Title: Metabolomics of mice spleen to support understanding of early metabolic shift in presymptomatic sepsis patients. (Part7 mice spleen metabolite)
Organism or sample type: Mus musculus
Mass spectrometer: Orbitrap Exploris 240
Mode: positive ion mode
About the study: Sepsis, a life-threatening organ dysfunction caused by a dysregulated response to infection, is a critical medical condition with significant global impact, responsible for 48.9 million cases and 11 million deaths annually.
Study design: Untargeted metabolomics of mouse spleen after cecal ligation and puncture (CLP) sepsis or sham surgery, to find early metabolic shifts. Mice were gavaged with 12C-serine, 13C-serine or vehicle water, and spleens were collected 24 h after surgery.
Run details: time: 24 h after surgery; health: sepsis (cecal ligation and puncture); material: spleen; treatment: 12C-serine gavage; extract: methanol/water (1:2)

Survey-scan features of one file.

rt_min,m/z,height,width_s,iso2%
4.82,323.887,2.9e5,5,-
4.82,655.586,2.8e5,3,-
4.82,272.124,2.8e5,3,-
4.82,655.385,2.6e5,3,-
4.83,592.655,2.5e6,3,-
4.83,417.222,6.9e5,3,-
4.83,258.145,6.8e5,3,-
4.83,662.662,6.2e5,3,-
4.83,315.194,5.2e5,4,-
4.83,662.911,4.5e5,4,-
4.83,530.330,4.2e5,3,-
4.83,281.640,3.8e5,3,-
4.83,530.531,3.5e5,3,-
4.83,662.410,3.3e5,4,-
4.83,530.130,3.1e5,3,-
4.83,236.128,2.6e5,7,-
4.85,384.188,1.8e6,3,-
4.85,487.293,3.3e5,3,-
4.85,156.138,2.9e5,3,-
4.86,233.113,1.9e6,3,-
4.86,311.124,1.4e6,3,-
4.86,301.205,1.2e6,3,-
4.86,318.177,1.2e6,2,-
4.86,416.262,9.3e5,3,13
4.86,279.101,6.9e5,4,-
4.86,261.090,6.0e5,4,-
4.86,315.646,5.3e5,2,-
4.86,387.231,3.2e5,2,-
4.86,255.095,3.1e5,3,-
4.86,630.284,3.1e5,2,-
4.86,183.076,3.0e5,3,-
4.86,656.651,2.7e5,4,-
4.87,222.656,9.2e5,3,-
4.87,359.265,8.5e5,3,-
4.87,104.071,5.9e5,4,-
4.87,317.159,4.3e5,3,-
4.87,341.709,3.8e5,2,-
4.87,738.732,3.3e5,3,-
4.87,237.163,3.2e5,3,-
4.87,656.539,2.9e5,4,-
